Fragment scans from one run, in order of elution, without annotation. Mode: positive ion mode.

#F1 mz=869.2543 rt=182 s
strong (>30%): 70.0604 157.0852 226.1013 354.1492
medium (5-30%): 101.0639 115.0783 126.0449 127.0768 129.0923 141.0905 155.0699 169.0838 185.0782 186.1089 195.0974 198.1088 227.1037 243.1265 244.1108 252.1148 266.0932 266.1302 283.1184 283.1547 297.1332 323.1455 337.1246 341.1563 354.1863 380.1962 423.1655 451.2321 508.2459 565.2625 662.3094 804.3620

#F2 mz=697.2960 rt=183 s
strong (>30%): 70.0603 157.0851 226.1013 354.1501
medium (5-30%): 84.0386 101.0635 115.0778 126.0453 127.0772 129.0923 141.0917 155.0697 167.1052 169.0843 185.0779 195.0974 198.1083 227.1042 243.1260 244.1109 252.1147 266.0932 283.1188 283.1544 297.1325 323.1470 337.1253 341.1567 380.1660 380.1977 451.1982 477.2085 590.0184 590.2698 635.9589 636.2932

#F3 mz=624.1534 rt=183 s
strong (>30%): 226.1014 621.9792
medium (5-30%): 70.0603 84.0386 101.0634 115.0781 127.0775 141.0914 155.0702 157.0850 169.0844 185.0787 195.0978 198.1077 227.1035 243.1269 244.1121 283.1187 283.1535 297.1325 323.1466 337.1244 340.1722 341.1579 354.1496 380.1644 380.1978 397.1513 451.1944 539.9630 560.9286 561.2617
weak (<5%): 129.0927 209.0772 266.1274 477.2136

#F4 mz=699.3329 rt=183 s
strong (>30%): 70.0633 157.0920 226.1104
medium (5-30%): 84.0422 101.0679 115.0827 126.0510 127.0819 129.0979 141.0972 155.0765 167.1115 169.0916 185.0856 186.1168 195.1062 198.1166 209.0853 227.1129 243.1372 244.1209 252.1250 266.1040 283.1298 283.1651 297.1445 323.1584 337.1386 341.1698 354.1638 380.1818 451.2165 477.2277 590.0435 635.9830 636.3198

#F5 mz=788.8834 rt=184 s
strong (>30%): 70.0631 155.0760 226.1108 283.1299 354.1632
medium (5-30%): 84.0416 101.0671 115.0831 126.0514 127.0818 129.0979 141.0976 157.0911 167.1118 169.0902 185.0862 186.1165 195.1060 198.1169 227.1136 243.1375 244.1214 252.1254 266.1065 266.1406 269.1513 283.1651 297.1453 323.1599 337.1384 341.1698 349.1747 354.2021 380.1816 380.2119 451.2493

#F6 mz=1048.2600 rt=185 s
strong (>30%): 127.0824 155.0766 226.1101 244.1196 252.1249 354.1619 451.2484 1048.2611
medium (5-30%): 70.0628 101.0675 126.0518 156.0778 157.0900 185.0863 198.1163 283.1303 297.1439 323.1612 341.1660 349.1750 355.1667 380.2159 452.2481 548.2993 627.3041 885.0932 908.0971 908.4442 984.4783 984.8132 985.4872 1000.1442 1000.4811 1006.4708 1006.8048 1007.1312

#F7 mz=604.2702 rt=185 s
strong (>30%): 133.0607 136.0756
medium (5-30%): 86.0965 119.0491 137.0791 171.0395 185.0560 202.0827 213.0504 230.0771 231.0606 248.0874 249.1602 251.1026 279.0974 303.1444 320.1671 328.6599 411.1494 493.2493 504.2195 521.2453 522.2457
weak (<5%): 233.0920 390.1774

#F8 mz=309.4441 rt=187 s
strong (>30%): 107.0488 136.0758
medium (5-30%): 108.0514 110.0710 119.0500 137.0786 152.9960 217.0285 231.1216 233.0975 245.0210 263.0316 270.1096 274.1015 283.1129 287.1056 288.0705 305.1179 306.0747 306.1111
weak (<5%): 154.0449 193.0190 193.0652 200.0383 202.0757 216.0293 229.0285 234.0402 237.0541 238.0836 245.0547 253.0981 270.0797 281.0451 289.1039 292.1198

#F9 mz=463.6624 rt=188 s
strong (>30%): 107.0494 110.0711 136.0767 261.1059 270.1113 311.1208 318.1276 326.1239 329.1218 338.1282 347.1372 362.1431 398.1380 419.1555 419.6594
medium (5-30%): 249.0990 252.1001 257.1049 262.1137 267.1091 279.1144 284.1102 305.1192 306.1102 310.1172 316.0655 316.1140 319.1197 325.1187 327.1315 334.1255 353.1299 404.1486 404.6531 420.1575 455.1475

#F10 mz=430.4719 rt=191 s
strong (>30%): 110.0708
medium (5-30%): 83.0602 84.0813 111.0728 120.0798 129.1025 136.0748 138.0664 157.1081 167.0910 176.1181 179.0950 186.1260 195.1192 201.1299 207.0833 225.0981 231.1228 232.1252 238.1655 271.1705 277.1391 285.1420 286.1399 342.1300 379.1795 386.2003 395.1996
weak (<5%): 157.0788 166.0600 185.1051 268.1784 278.1401 352.2042 377.1869 404.2791

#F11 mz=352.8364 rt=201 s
strong (>30%): 110.0708 120.0805 238.0975
medium (5-30%): 70.0671 93.0452 111.0732 112.0874 124.0862 152.0828 156.0779 162.0623 167.0919 179.0919 180.0789 197.1018 208.0670 224.1131 225.0967 226.1029 235.0856 240.0893 252.1465 277.1394 298.1428 310.1547 324.1533
weak (<5%): 83.0602 103.0543 140.0791 166.0423 168.0845 198.1037 286.1512 294.1764 324.6539

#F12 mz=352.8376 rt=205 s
strong (>30%): 110.0712 120.0800
medium (5-30%): 70.0656 111.0725 152.0804 179.0926 197.1033 207.1025 225.0981 277.1398 310.1556 324.1522
weak (<5%): 93.0441 112.0875 157.1072 164.0889 165.0790 195.0878 301.1513

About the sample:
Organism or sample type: Homo sapiens
MS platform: maXis
Extract: methanol
Material: saliva
Time: time point 6
Dataset: SEED - Saliva Metabolomics
Repository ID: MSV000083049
